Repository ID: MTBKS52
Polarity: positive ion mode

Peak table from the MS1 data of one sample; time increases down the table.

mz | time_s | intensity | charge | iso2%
1041.189 | 318 | 2.6e1 | - | -
332.087 | 318 | 2.0e1 | - | -
731.256 | 318 | 1.2e1 | - | -
590.080 | 319 | 2.8e1 | - | -
587.076 | 319 | 1.8e1 | - | -
169.981 | 319 | 1.8e1 | - | -
415.149 | 319 | 1.4e1 | - | -
186.955 | 319 | 3.4e1 | - | -
830.189 | 319 | 3.4e1 | - | -
633.078 | 319 | 2.9e1 | - | -
351.072 | 320 | 3.9e1 | - | -
845.212 | 321 | 5.6e1 | 1 | -
133.102 | 321 | 3.1e1 | - | -
831.178 | 321 | 1.4e1 | - | -
948.156 | 321 | 1.3e1 | - | -
393.190 | 321 | 5.3e1 | - | -
191.145 | 321 | 2.7e1 | - | -
266.062 | 321 | 1.8e1 | - | -
114.971 | 321 | 1.5e1 | - | -
195.139 | 322 | 3.6e1 | - | -
253.144 | 322 | 1.3e1 | - | -
185.115 | 324 | 1.9e1 | - | -
836.263 | 324 | 1.8e1 | - | -
835.272 | 324 | 3.4e1 | - | -
347.077 | 326 | 1.2e1 | - | -
112.960 | 327 | 1.2e1 | - | -
141.960 | 327 | 4.3e1 | - | -
115.970 | 327 | 1.2e1 | - | -
186.960 | 328 | 4.2e1 | - | -
771.239 | 328 | 2.5e1 | - | -
112.014 | 328 | 2.1e1 | - | -
145.933 | 328 | 1.2e1 | - | -
719.218 | 328 | 5.3e1 | - | -
128.953 | 328 | 5.2e1 | - | -
491.118 | 328 | 3.1e1 | - | -
741.193 | 329 | 2.3e1 | - | -
115.965 | 330 | 1.4e1 | - | -
649.269 | 331 | 1.3e1 | - | -
401.154 | 332 | 1.3e1 | - | -
711.186 | 332 | 5.0e1 | - | -
671.200 | 332 | 3.5e1 | - | -
771.212 | 332 | 2.6e1 | - | -
714.209 | 332 | 2.4e1 | - | -
100.507 | 332 | 1.2e1 | - | -
128.951 | 334 | 4.8e1 | - | -
186.957 | 334 | 3.9e1 | - | -
835.254 | 334 | 2.7e1 | - | -
802.214 | 334 | 2.2e1 | - | -
182.979 | 335 | 1.3e1 | - | -
159.964 | 336 | 1.2e1 | - | -
494.142 | 338 | 1.3e1 | - | -
599.310 | 339 | 3.2e1 | - | -
491.120 | 339 | 1.7e1 | - | -
743.240 | 339 | 1.4e1 | - | -
772.250 | 340 | 2.1e1 | - | -
771.237 | 340 | 3.8e1 | - | -
419.143 | 341 | 1.6e1 | - | -
114.970 | 341 | 1.7e1 | - | -
859.208 | 341 | 1.7e1 | - | -
111.984 | 342 | 2.4e1 | - | -
659.163 | 342 | 4.5e1 | - | -
712.176 | 342 | 1.4e1 | - | -
159.963 | 342 | 1.3e1 | - | -
773.255 | 343 | 5.7e1 | - | -
711.189 | 343 | 3.8e1 | - | -
186.954 | 344 | 3.0e1 | - | -
285.168 | 344 | 2.1e1 | - | -
772.207 | 346 | 2.2e1 | - | -
461.198 | 346 | 1.7e1 | - | -
331.078 | 347 | 4.5e1 | - | -
330.069 | 347 | 2.5e1 | - | -
145.932 | 347 | 1.5e1 | - | -
186.958 | 348 | 3.1e1 | - | -
171.992 | 349 | 1.5e1 | - | -
580.129 | 350 | 2.5e1 | - | -
219.100 | 350 | 3.3e1 | - | -
331.082 | 352 | 1.2e1 | - | -
100.508 | 353 | 1.3e1 | - | -
139.039 | 353 | 4.9e1 | - | -
233.981 | 353 | 2.3e1 | - | -
154.992 | 353 | 1.4e1 | - | -
411.039 | 353 | 1.3e1 | - | -
250.988 | 354 | 1.5e1 | - | -
237.958 | 354 | 5.2e1 | - | -
121.029 | 354 | 2.5e1 | - | -
358.140 | 356 | 5.3e1 | 1 | -
341.137 | 356 | 3.0e1 | - | -
659.188 | 356 | 1.4e1 | - | -
323.128 | 357 | 1.5e1 | - | -
367.102 | 357 | 1.4e1 | - | -
687.198 | 358 | 2.5e1 | - | -
139.985 | 358 | 1.2e1 | - | -
745.197 | 358 | 2.4e1 | - | -
741.212 | 358 | 1.5e1 | - | -
141.958 | 360 | 4.2e1 | - | -
111.984 | 361 | 1.9e1 | - | -
169.982 | 362 | 1.6e1 | - | -
115.963 | 362 | 1.4e1 | - | -
469.114 | 363 | 3.8e1 | - | -
353.088 | 364 | 3.6e1 | - | -
112.956 | 364 | 1.7e1 | - | -
775.213 | 364 | 2.4e1 | 1 | -
681.173 | 365 | 2.1e1 | - | -
761.196 | 366 | 2.2e1 | - | -
159.968 | 366 | 1.3e1 | - | -
111.981 | 368 | 2.0e1 | - | -
331.084 | 368 | 2.0e1 | - | -
169.977 | 369 | 1.7e1 | - | -
114.969 | 370 | 1.3e1 | - | -
145.933 | 373 | 2.2e1 | - | -
659.205 | 374 | 1.8e1 | - | -
141.961 | 375 | 3.9e1 | - | -
111.519 | 376 | 1.2e1 | - | -
287.054 | 376 | 2.3e1 | - | -
689.207 | 377 | 5.8e1 | 1 | -
154.992 | 377 | 1.7e1 | - | -
139.990 | 377 | 1.4e1 | - | -
171.993 | 378 | 1.7e1 | - | -
806.322 | 378 | 1.3e1 | - | -
179.141 | 379 | 4.6e1 | - | -
130.967 | 380 | 6.0e1 | - | -
161.132 | 380 | 2.5e1 | - | -
669.175 | 381 | 4.5e1 | - | -
457.109 | 381 | 2.0e1 | - | -
447.221 | 382 | 3.6e1 | - | -
442.269 | 382 | 1.4e1 | - | -
478.152 | 383 | 2.2e1 | - | -
112.960 | 383 | 1.8e1 | - | -
110.019 | 384 | 2.1e1 | - | -
547.298 | 384 | 3.2e1 | - | -
255.215 | 384 | 1.8e1 | - | -
547.286 | 385 | 2.8e1 | - | -
159.961 | 385 | 1.3e1 | - | -
605.283 | 385 | 1.2e1 | - | -
100.510 | 386 | 1.6e1 | - | -
241.886 | 386 | 1.2e1 | - | -
186.959 | 386 | 3.7e1 | - | -
419.095 | 388 | 4.7e1 | - | -
141.959 | 388 | 3.1e1 | - | -
269.136 | 388 | 2.4e1 | - | -
145.932 | 389 | 2.0e1 | - | -
143.964 | 389 | 1.3e1 | - | -
729.199 | 390 | 3.4e1 | - | -
405.119 | 390 | 2.4e1 | - | -
154.996 | 390 | 2.2e1 | - | -
171.997 | 390 | 1.2e1 | - | -
186.956 | 391 | 4.0e1 | - | -
111.981 | 392 | 2.1e1 | - | -
241.879 | 392 | 1.2e1 | - | -
156.971 | 393 | 1.5e1 | - | -
169.980 | 393 | 2.2e1 | - | -
143.961 | 393 | 1.3e1 | - | -
110.018 | 394 | 2.1e1 | - | -
100.509 | 394 | 1.5e1 | - | -
141.962 | 396 | 4.4e1 | - | -
139.989 | 396 | 1.4e1 | - | -
315.229 | 397 | 1.9e1 | - | -
111.520 | 399 | 1.2e1 | - | -
241.883 | 400 | 1.3e1 | - | -
154.991 | 401 | 1.7e1 | - | -
100.506 | 402 | 1.3e1 | - | -
156.972 | 403 | 1.4e1 | - | -
111.981 | 404 | 2.3e1 | - | -
145.931 | 405 | 1.6e1 | - | -
171.992 | 407 | 1.5e1 | - | -
115.966 | 408 | 2.2e1 | - | -
112.015 | 409 | 3.0e1 | - | -
154.987 | 409 | 1.7e1 | - | -
130.969 | 409 | 5.9e1 | - | -
186.960 | 409 | 4.7e1 | - | -
141.960 | 410 | 4.2e1 | - | -
112.960 | 410 | 1.4e1 | - | -
139.988 | 412 | 1.6e1 | - | -
159.963 | 413 | 1.3e1 | - | -
114.968 | 416 | 1.6e1 | - | -
141.960 | 417 | 3.9e1 | - | -
599.300 | 420 | 2.2e1 | 1 | -
498.152 | 420 | 1.7e1 | - | -
186.956 | 420 | 4.2e1 | - | -
497.142 | 421 | 5.5e1 | - | -
111.983 | 421 | 2.5e1 | - | -
557.165 | 421 | 2.4e1 | - | -
241.887 | 421 | 1.3e1 | - | -
114.972 | 422 | 1.5e1 | - | -
112.016 | 422 | 3.0e1 | - | -
159.966 | 423 | 1.4e1 | - | -
714.068 | 424 | 2.9e1 | - | -
430.007 | 424 | 2.4e1 | - | -
529.156 | 425 | 1.7e1 | - | -
157.999 | 425 | 1.2e1 | - | -
128.954 | 426 | 5.7e1 | - | -
333.093 | 427 | 2.5e1 | - | -
712.213 | 427 | 6.0e1 | 1 | -
374.287 | 428 | 5.6e1 | - | -
301.074 | 428 | 2.8e1 | - | -
775.290 | 428 | 2.2e1 | - | -
223.137 | 428 | 1.3e1 | - | -
307.087 | 428 | 5.2e1 | - | -
311.223 | 428 | 3.5e1 | - | -
1092.507 | 428 | 3.4e1 | - | -
346.264 | 428 | 3.3e1 | - | -
682.422 | 428 | 2.2e1 | - | -
239.178 | 428 | 2.1e1 | - | -
382.153 | 428 | 2.1e1 | - | -
733.349 | 428 | 1.5e1 | - | -
488.343 | 428 | 1.2e1 | - | -
177.129 | 429 | 4.4e1 | - | -
585.419 | 429 | 3.3e1 | - | -
621.429 | 429 | 3.2e1 | - | -
301.069 | 429 | 2.5e1 | - | -
908.279 | 429 | 1.5e1 | - | -
1095.496 | 429 | 1.4e1 | - | -
586.408 | 429 | 1.4e1 | - | -
267.068 | 429 | 4.0e1 | - | -
709.380 | 429 | 3.5e1 | - | -
424.157 | 429 | 2.2e1 | - | -
764.298 | 429 | 2.1e1 | - | -
766.288 | 429 | 1.4e1 | - | -
505.351 | 430 | 5.8e1 | - | -
680.450 | 430 | 5.1e1 | - | -
360.275 | 430 | 4.8e1 | - | -
367.184 | 430 | 4.1e1 | - | -
135.120 | 430 | 2.5e1 | - | -
167.146 | 430 | 1.9e1 | - | -
150.139 | 430 | 1.6e1 | - | -
213.153 | 430 | 4.0e1 | - | -
346.257 | 430 | 3.6e1 | - | -
557.162 | 430 | 2.9e1 | 1 | -
265.216 | 430 | 1.6e1 | - | -
497.144 | 431 | 5.3e1 | - | -
135.116 | 431 | 2.8e1 | - | -
424.149 | 431 | 2.7e1 | - | -
695.407 | 431 | 2.1e1 | - | -
107.083 | 431 | 1.9e1 | - | -
362.140 | 431 | 1.7e1 | - | -
374.288 | 431 | 4.9e1 | - | -
213.149 | 431 | 4.2e1 | - | -
353.227 | 432 | 3.6e1 | - | -
277.208 | 432 | 2.7e1 | - | -
717.369 | 432 | 2.4e1 | - | -
776.278 | 432 | 1.3e1 | - | -
585.402 | 432 | 2.0e1 | - | -
659.142 | 436 | 1.7e1 | - | -
141.961 | 437 | 3.7e1 | - | -
171.989 | 437 | 1.6e1 | - | -
331.081 | 437 | 1.9e1 | - | -
139.988 | 438 | 1.8e1 | - | -
186.959 | 439 | 4.8e1 | - | -
112.956 | 439 | 1.4e1 | - | -
139.992 | 440 | 1.4e1 | - | -
660.138 | 440 | 1.2e1 | - | -
171.993 | 440 | 2.0e1 | - | -
111.983 | 441 | 2.2e1 | - | -
100.506 | 441 | 1.7e1 | - | -
145.929 | 442 | 1.7e1 | - | -
114.969 | 442 | 1.2e1 | - | -
154.992 | 443 | 1.8e1 | - | -
401.174 | 444 | 1.3e1 | - | -
128.952 | 445 | 5.4e1 | - | -
169.977 | 445 | 1.7e1 | - | -
241.886 | 448 | 1.5e1 | - | -
169.982 | 448 | 1.3e1 | - | -
141.961 | 449 | 4.1e1 | - | -
100.510 | 449 | 1.4e1 | - | -
165.126 | 450 | 4.0e1 | - | -
115.965 | 450 | 2.0e1 | - | -
112.959 | 450 | 1.3e1 | - | -
145.929 | 450 | 1.2e1 | - | -
238.068 | 451 | 2.1e1 | - | -
323.081 | 452 | 2.6e1 | - | -
285.072 | 452 | 1.3e1 | - | -
843.251 | 452 | 1.2e1 | - | -
147.118 | 453 | 4.0e1 | - | -
267.069 | 453 | 3.8e1 | - | -
736.379 | 453 | 2.2e1 | - | -
625.465 | 453 | 2.0e1 | - | -
213.150 | 454 | 4.9e1 | 1 | -
376.306 | 454 | 4.5e1 | - | -
362.291 | 454 | 4.4e1 | - | -
171.989 | 454 | 1.2e1 | - | -
718.414 | 454 | 5.3e1 | - | -
612.295 | 454 | 4.6e1 | - | -
159.118 | 454 | 4.5e1 | - | -
1097.556 | 454 | 2.7e1 | - | -
386.175 | 454 | 2.7e1 | - | -
308.091 | 454 | 2.5e1 | - | -
171.102 | 454 | 1.8e1 | - | -
384.159 | 454 | 1.5e1 | - | -
139.991 | 454 | 1.3e1 | - | -
356.048 | 454 | 1.2e1 | - | -
211.132 | 454 | 1.2e1 | - | -
712.413 | 455 | 2.3e1 | - | -
115.965 | 455 | 1.5e1 | - | -
253.083 | 455 | 1.4e1 | - | -
297.226 | 456 | 1.6e1 | - | -
159.115 | 457 | 4.2e1 | - | -
713.406 | 457 | 3.4e1 | - | -
141.957 | 457 | 2.6e1 | - | -
489.356 | 457 | 2.3e1 | - | -
171.105 | 457 | 1.8e1 | - | -
267.070 | 457 | 3.9e1 | - | -
186.960 | 457 | 3.1e1 | - | -
699.420 | 458 | 2.1e1 | - | -
721.417 | 458 | 1.3e1 | - | -
196.140 | 458 | 3.2e1 | - | -
135.119 | 458 | 3.2e1 | - | -
150.136 | 458 | 1.5e1 | - | -
135.116 | 459 | 3.3e1 | - | -
167.144 | 459 | 2.9e1 | - | -
389.164 | 459 | 2.6e1 | - | -
712.393 | 459 | 2.3e1 | - | -
121.101 | 459 | 2.2e1 | - | -
388.168 | 459 | 1.8e1 | - | -
600.311 | 459 | 5.7e1 | - | -
159.119 | 459 | 4.2e1 | - | -
133.102 | 459 | 3.9e1 | - | -
596.314 | 459 | 3.0e1 | - | -
180.150 | 460 | 5.3e1 | - | -
119.086 | 460 | 3.7e1 | - | -
137.134 | 460 | 2.4e1 | - | -
105.070 | 460 | 1.6e1 | - | -
749.293 | 460 | 1.5e1 | - | -
137.131 | 461 | 2.5e1 | - | -
115.963 | 461 | 1.7e1 | - | -
105.073 | 461 | 1.6e1 | - | -
237.147 | 461 | 5.7e1 | - | -
452.222 | 462 | 1.5e1 | - | -
504.221 | 462 | 2.3e1 | - | -
272.094 | 462 | 1.2e1 | - | -
237.144 | 463 | 5.8e1 | - | -
162.138 | 463 | 4.7e1 | - | -
227.126 | 463 | 3.0e1 | - | -
133.105 | 465 | 2.2e1 | - | -
111.521 | 467 | 1.2e1 | - | -
139.991 | 468 | 2.0e1 | - | -
156.969 | 468 | 1.5e1 | - | -
154.990 | 469 | 2.1e1 | - | -
159.964 | 469 | 1.6e1 | - | -
112.958 | 469 | 1.2e1 | - | -
115.966 | 471 | 2.4e1 | - | -
186.959 | 472 | 4.7e1 | - | -
607.312 | 473 | 4.5e1 | - | -
143.961 | 473 | 1.4e1 | - | -
639.246 | 474 | 2.8e1 | - | -
567.316 | 474 | 5.3e1 | 1 | -
115.963 | 474 | 1.9e1 | - | -
283.246 | 474 | 1.8e1 | - | -
608.305 | 475 | 1.3e1 | - | -
154.994 | 475 | 1.8e1 | - | -
638.237 | 476 | 3.8e1 | - | -
602.354 | 476 | 1.4e1 | - | -
682.266 | 476 | 1.4e1 | - | -
186.956 | 477 | 4.1e1 | - | -
145.935 | 477 | 1.7e1 | - | -
283.242 | 479 | 2.0e1 | - | -
607.313 | 479 | 3.9e1 | - | -
531.295 | 480 | 3.8e1 | - | -
117.963 | 480 | 1.3e1 | - | -
141.963 | 480 | 4.4e1 | - | -
568.315 | 480 | 2.0e1 | - | -
141.961 | 481 | 4.9e1 | - | -
301.252 | 481 | 3.4e1 | - | -
110.019 | 483 | 2.5e1 | - | -
159.961 | 483 | 1.2e1 | - | -
171.993 | 484 | 1.7e1 | - | -
557.169 | 484 | 1.5e1 | - | -
241.889 | 485 | 1.2e1 | - | -
186.958 | 485 | 4.8e1 | - | -
128.950 | 486 | 4.6e1 | - | -
139.989 | 486 | 1.8e1 | - | -
145.934 | 486 | 1.7e1 | - | -
184.984 | 487 | 1.7e1 | - | -
169.978 | 487 | 1.8e1 | - | -
154.988 | 487 | 1.8e1 | - | -
149.024 | 487 | 1.3e1 | - | -
143.960 | 489 | 1.3e1 | - | -
154.994 | 491 | 2.0e1 | - | -
303.890 | 492 | 1.3e1 | - | -
258.886 | 492 | 1.2e1 | - | -
111.984 | 493 | 3.4e1 | - | -
112.960 | 493 | 1.6e1 | - | -
159.969 | 493 | 1.3e1 | - | -
139.991 | 494 | 1.7e1 | - | -
169.976 | 496 | 1.8e1 | - | -
100.509 | 497 | 1.8e1 | - | -
171.995 | 497 | 1.5e1 | - | -
154.990 | 498 | 1.9e1 | - | -
115.965 | 499 | 2.0e1 | - | -
159.963 | 499 | 1.3e1 | - | -
117.962 | 500 | 1.2e1 | - | -
171.990 | 501 | 1.6e1 | - | -
110.018 | 501 | 2.7e1 | - | -
169.980 | 504 | 1.8e1 | - | -
241.884 | 505 | 1.3e1 | - | -
112.518 | 506 | 1.3e1 | - | -
140.988 | 507 | 1.2e1 | - | -
111.520 | 508 | 1.7e1 | - | -
159.963 | 508 | 1.3e1 | - | -
258.889 | 509 | 1.2e1 | - | -
154.992 | 509 | 2.5e1 | - | -
